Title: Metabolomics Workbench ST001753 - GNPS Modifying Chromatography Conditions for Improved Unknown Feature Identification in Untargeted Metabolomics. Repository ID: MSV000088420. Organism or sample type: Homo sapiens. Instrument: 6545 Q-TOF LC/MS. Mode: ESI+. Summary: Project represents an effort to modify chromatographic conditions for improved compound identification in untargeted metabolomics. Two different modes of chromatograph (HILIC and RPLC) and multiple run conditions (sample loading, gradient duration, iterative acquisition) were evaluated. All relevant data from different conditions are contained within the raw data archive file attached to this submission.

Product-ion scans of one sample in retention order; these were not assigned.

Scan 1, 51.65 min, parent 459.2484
45.045	999
83.048	72
119.088	329
197.071	117
281.141	73
329.151	67
376.816	60
400.784	59
417.858	63
441.795	51
442.804	86

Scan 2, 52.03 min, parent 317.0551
45.044	85
94.061	29
95.058	71
163.109	52
169.054	55
183.074	112
213.043	147
243.053	221
271.050	563
272.048	60
299.041	186
317.055	999

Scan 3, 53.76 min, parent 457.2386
45.045	999
115.071	111
123.041	323
197.082	273
209.111	56
345.979	287
370.192	158
383.811	290
389.966	183
397.313	261
397.998	59
417.087	203
457.241	64

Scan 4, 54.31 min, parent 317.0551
45.044	173
88.077	37
161.057	34
188.083	70
213.044	225
217.070	59
227.070	35
244.059	31
271.048	703
299.042	166
317.054	999

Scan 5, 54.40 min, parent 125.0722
42.034	406
69.043	200
79.052	360
80.048	179
83.059	119
84.043	999
84.063	354
108.057	306

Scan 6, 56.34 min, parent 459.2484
45.045	999
119.087	117
413.416	113

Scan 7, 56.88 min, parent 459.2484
45.045	999
99.077	66
119.087	96
129.050	40
135.079	109
195.091	51
346.982	106
415.203	140

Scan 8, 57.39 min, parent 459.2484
45.045	999
59.062	72
119.085	143
121.052	67
222.142	136
241.225	160
376.996	46
407.331	55
415.215	78
439.032	115
441.801	62

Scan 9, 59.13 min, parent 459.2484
45.045	999
57.034	71
110.066	140
119.086	286
330.006	96
413.014	46
414.960	79
415.204	119

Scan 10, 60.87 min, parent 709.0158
45.046	145
73.066	45
111.119	40
163.093	46
247.092	31
355.010	390
357.193	16
662.985	27
690.529	21
709.016	999

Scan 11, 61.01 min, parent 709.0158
45.046	136
59.059	92
72.042	37
137.054	60
137.096	34
309.002	52
355.010	560
575.033	23
608.586	35
609.403	85
709.012	999

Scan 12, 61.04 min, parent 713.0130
45.045	151
84.067	39
315.076	17
323.173	21
355.019	47
357.010	123
358.008	57
359.006	383
383.198	25
634.045	32
641.853	52
694.995	16
713.009	999

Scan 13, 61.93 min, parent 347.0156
45.045	281
113.108	726
168.013	123
184.992	129
187.050	626
197.029	130
200.949	199
213.027	270
215.045	300
229.998	179
259.034	320
260.037	123
285.018	417
298.303	228
303.023	999
310.942	141
311.059	122
347.013	370

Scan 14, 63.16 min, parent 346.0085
101.059	107
111.974	135
112.100	999
113.106	211
154.021	101
158.996	101
184.026	121
186.007	130
195.022	110
197.035	278
199.014	120
212.021	100
241.030	98
258.027	181
259.027	119
285.011	104
302.016	235
303.029	214

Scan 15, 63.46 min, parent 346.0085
70.064	509
112.099	999
113.103	249
122.081	184
153.011	364
168.036	463
171.020	240
171.056	198
184.027	411
186.006	340
187.052	419
196.055	246
196.974	225
199.016	649
212.026	476
258.029	886
259.027	366
292.747	158

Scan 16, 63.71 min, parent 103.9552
59.072	323
60.081	999

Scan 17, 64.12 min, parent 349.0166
45.046	164
110.960	114
112.099	104
113.105	92
145.974	93
169.030	81
171.008	116
171.042	381
187.000	282
189.015	97
201.016	185
215.031	999
233.003	170
245.008	121
259.023	357
261.035	430
305.026	580
349.014	234

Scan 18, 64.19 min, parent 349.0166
45.045	125
46.049	91
59.060	95
144.007	79
144.968	101
171.003	63
171.042	688
174.004	155
174.024	66
187.000	142
201.016	149
213.012	66
215.032	958
233.043	73
259.019	312
261.037	407
305.025	999
349.015	250

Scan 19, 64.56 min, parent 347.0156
45.045	445
93.069	392
113.107	421
125.106	224
153.011	220
169.039	212
184.992	222
185.036	258
187.050	901
188.049	197
194.022	320
197.036	836
201.161	179
215.046	442
242.999	342
259.033	259
285.013	556
303.024	999

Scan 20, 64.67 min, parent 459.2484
45.045	999
46.048	177
73.029	114
97.063	73
100.110	143
119.089	175
123.043	88
135.081	48
137.056	94
181.078	59
253.135	81
301.010	97
372.951	52
374.002	83
409.224	66
414.008	88
441.381	74

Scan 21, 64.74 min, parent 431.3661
45.046	999
59.062	263
89.062	142
99.079	86
107.085	53
119.084	530
135.080	381
371.230	189
376.830	142

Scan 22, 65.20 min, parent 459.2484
45.045	999
119.086	236
121.054	91
147.062	52
183.063	139
201.162	175
291.108	75
313.023	42
379.326	77
441.789	55

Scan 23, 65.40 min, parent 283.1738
45.034	999
46.037	58
73.037	106
86.057	104
89.060	843
123.090	74
133.084	95
153.053	42
177.083	95
179.179	99

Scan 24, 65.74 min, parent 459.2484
45.045	999
99.082	116
119.084	122
135.077	98
140.067	79
255.121	56
369.194	50
390.974	63
415.201	42

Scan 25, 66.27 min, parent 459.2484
45.046	999
89.059	141
119.084	330
127.111	64
147.065	135
179.103	162
286.979	56
313.108	70
347.175	67
415.210	150

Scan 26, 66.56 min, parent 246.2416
71.084	222
85.099	198
88.074	246
102.093	147
106.087	94
128.108	115
132.078	13
246.240	999

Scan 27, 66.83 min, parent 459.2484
45.045	999
89.057	81
99.043	41
119.082	52
247.033	60
253.097	55
255.116	62
360.122	111
414.048	110
414.271	54

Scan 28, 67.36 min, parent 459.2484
45.045	999
64.978	84
75.044	90
80.944	48
99.041	49
101.059	61
119.083	420
122.053	94
123.038	55
131.069	126
135.082	158
137.096	59
211.096	142
317.215	134
346.988	68
381.228	114
398.778	94
400.927	54

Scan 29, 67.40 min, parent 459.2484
45.045	999
70.035	55
81.031	96
119.085	170
135.078	44
136.083	106
186.150	55
367.795	111
459.248	47

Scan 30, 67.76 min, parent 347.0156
45.043	145
113.107	999
138.995	193
143.027	200
157.987	152
167.023	128
169.040	346
173.035	108
187.049	409
197.034	395
213.031	328
215.043	91
241.025	215
243.006	295
257.024	125
259.035	570
285.017	713
303.025	252

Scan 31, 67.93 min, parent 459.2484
45.046	999
99.043	53
119.083	89
133.084	116

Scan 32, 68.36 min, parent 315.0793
59.059	148
91.052	19
96.089	41
123.120	89
137.102	75
146.094	46
181.101	76
182.042	66
198.102	19
215.142	24
225.068	38
230.067	61
239.061	50
255.860	21
257.073	143
257.135	24
262.219	51
315.082	999

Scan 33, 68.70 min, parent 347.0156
99.087	147
113.107	999
119.091	159
140.002	217
141.004	102
153.013	252
155.026	185
187.054	688
197.035	524
200.018	150
215.049	481
241.022	345
255.063	145
257.024	256
285.015	382
303.023	660
304.031	234
347.013	245

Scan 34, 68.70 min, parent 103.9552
44.051	828
56.049	999
60.081	804

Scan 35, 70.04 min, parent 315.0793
72.080	67
95.069	109
97.063	121
111.078	140
111.100	16
124.032	19
128.087	47
136.036	8
137.103	135
182.038	10
194.063	37
199.125	40
199.177	68
212.200	51
239.000	90
257.067	56
271.114	21
315.076	999

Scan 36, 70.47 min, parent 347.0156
45.045	415
64.977	289
89.059	200
113.106	504
141.099	300
143.025	200
153.089	157
187.054	692
195.016	479
197.032	348
199.011	192
213.031	206
215.045	417
241.026	265
259.035	357
285.015	376
298.306	134
303.026	999

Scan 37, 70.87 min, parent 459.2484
45.045	999
119.084	140
120.087	61
183.059	56
291.076	110
361.016	72
416.198	47
443.179	40
459.242	90

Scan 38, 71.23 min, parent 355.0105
45.044	111
96.087	88
115.075	145
131.080	74
142.076	180
143.082	243
187.071	187
193.939	98
201.084	73
207.003	63
247.093	598
252.003	87
265.013	194
294.989	565
309.007	440
324.322	149
336.985	160
355.010	999

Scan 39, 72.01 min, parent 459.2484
45.045	999
91.040	57
100.113	56
117.090	105
119.087	123
129.052	117
135.081	108
189.106	49
241.231	71
254.108	60
277.893	42
416.214	42

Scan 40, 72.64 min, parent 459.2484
45.046	999
113.059	105
119.083	245
123.040	66
181.078	70
220.040	68
223.063	55
291.107	80
346.982	69
374.023	100

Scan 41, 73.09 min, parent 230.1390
57.071	23
66.033	26
107.061	295
124.087	519
124.117	29
148.085	129
149.074	31
151.105	44
172.084	37
212.229	42
213.112	73
230.136	999

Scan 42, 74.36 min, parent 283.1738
45.034	999
84.959	129
89.061	579
96.970	52
149.126	85
177.087	129

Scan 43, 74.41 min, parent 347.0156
57.034	240
141.101	50
142.991	66
143.027	281
169.048	75
171.018	95
185.040	94
187.051	999
188.054	93
197.040	201
215.044	268
243.007	265
257.021	105
259.037	346
260.026	53
285.031	78
303.029	812
347.016	156

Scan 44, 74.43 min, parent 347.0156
97.995	273
112.100	369
113.108	999
143.026	805
169.040	667
171.052	227
186.009	431
187.052	982
215.047	572
241.024	411
260.038	198
266.102	218
285.016	586
299.305	317
301.848	360
303.028	772
330.199	196
347.015	473

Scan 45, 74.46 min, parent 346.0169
71.048	359
112.101	999
113.107	252
154.020	249
158.016	265
180.004	225
186.054	423
196.040	548
199.017	344
214.053	430
242.012	183
258.032	765
259.030	393
284.018	475
285.998	216
302.021	552
303.024	375
346.014	562

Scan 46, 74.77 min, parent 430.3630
45.045	999
109.097	58
324.016	109
343.008	130
383.964	49
384.952	62

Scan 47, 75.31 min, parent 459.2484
45.046	999
119.085	294
170.121	42
216.119	76
264.108	54
281.138	63
300.864	66
396.952	107
415.218	53
437.330	78
440.032	48

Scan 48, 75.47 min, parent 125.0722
42.034	497
43.037	149
80.984	95
84.043	999

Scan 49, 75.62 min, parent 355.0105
57.043	73
82.073	197
95.082	72
101.096	184
102.051	89
116.911	57
160.060	233
167.959	56
173.086	70
201.080	77
219.024	105
247.091	389
250.999	222
265.016	127
272.836	94
294.990	717
309.004	188
355.012	999

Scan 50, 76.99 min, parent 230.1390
42.034	57
44.051	217
59.075	79
82.063	299
84.960	121
124.085	570
148.081	150
156.889	293
188.911	75
190.113	36
213.109	64
230.137	999

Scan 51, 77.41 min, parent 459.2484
45.045	999
119.085	572
310.992	112
409.252	76
412.733	62
413.963	69
426.824	51

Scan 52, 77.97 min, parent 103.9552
45.035	777
60.081	999

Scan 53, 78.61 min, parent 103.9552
45.034	332
60.082	999
60.103	101

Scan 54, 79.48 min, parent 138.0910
44.048	49
80.051	23
93.043	116
93.068	140
95.072	143
96.079	193
106.063	175
109.088	45
110.093	51
121.090	390
123.070	178
123.111	18
136.072	18
138.089	999

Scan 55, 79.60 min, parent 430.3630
45.045	999
81.070	120
181.124	113
342.008	73
383.968	66
421.250	69

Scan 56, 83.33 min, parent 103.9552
51.022	999
60.081	543
60.451	288
60.467	50

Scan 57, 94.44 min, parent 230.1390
43.054	37
57.933	38
84.960	242
85.057	125
100.083	86
114.971	77
119.084	181
121.072	86
124.087	377
230.137	999

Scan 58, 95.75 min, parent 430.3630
45.046	999
59.062	40
89.060	121
133.085	129
137.131	47
343.014	46
367.796	57
385.783	51

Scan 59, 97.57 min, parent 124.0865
79.054	92
80.048	183
83.060	780
95.061	95
124.085	999

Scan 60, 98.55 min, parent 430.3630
45.046	999
133.079	49
290.941	113

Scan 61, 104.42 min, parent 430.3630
45.045	999
185.149	154
205.192	54
207.174	53
221.112	130
278.214	103
343.008	51
411.725	53

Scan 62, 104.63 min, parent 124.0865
42.034	999
83.061	920
107.060	80
124.085	708

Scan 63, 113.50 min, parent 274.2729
43.055	135
70.064	81
88.076	615
211.865	72
256.262	404
274.270	999

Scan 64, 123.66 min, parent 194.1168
58.064	405
107.046	318
135.044	999
194.115	760

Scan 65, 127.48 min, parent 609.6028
45.045	791
57.069	47
73.046	116
177.112	56
281.293	120
282.278	81
282.296	77
283.282	103
297.286	83
299.295	47
309.324	301
310.312	107
327.337	88
328.339	42
355.070	132
565.566	999
566.574	228
591.580	48

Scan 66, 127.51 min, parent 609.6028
45.045	464
85.103	60
141.128	79
234.174	41
281.050	51
281.292	109
282.279	122
299.304	107
309.326	142
310.311	115
324.343	49
327.335	129
355.070	157
565.565	999
566.573	323
609.596	103

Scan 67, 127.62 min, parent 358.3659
40.961	30
45.043	24
95.084	51
177.089	252
207.098	175
207.131	11
243.052	10
243.085	12
257.207	79
306.786	12
310.347	57
327.134	36
358.367	999

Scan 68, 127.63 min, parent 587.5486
80.995	56
133.102	26
165.166	65
173.113	22
211.146	20
222.142	47
233.229	132
251.186	113
265.280	73
311.292	10
327.198	154
457.220	26
529.465	51
546.515	34
570.454	118
587.549	999

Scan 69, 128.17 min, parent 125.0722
42.034	350
55.055	262
84.045	999
125.069	775

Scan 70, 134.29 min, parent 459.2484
45.045	999
69.035	115
119.085	139
123.042	53
134.066	48
192.931	80
269.129	107
269.169	60

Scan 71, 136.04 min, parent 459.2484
45.045	999
59.050	79
74.097	55
119.084	117
135.079	139
214.139	62

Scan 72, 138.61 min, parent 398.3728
45.046	999
57.071	126
136.118	50
153.019	100
177.088	64
177.105	42
199.069	48
225.066	59
322.179	60

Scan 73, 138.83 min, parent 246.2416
43.054	63
62.060	134
81.070	101
88.075	268
190.126	122
228.231	166
246.240	999

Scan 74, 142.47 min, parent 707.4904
45.045	999
99.042	149
100.111	148
183.099	83
707.486	183
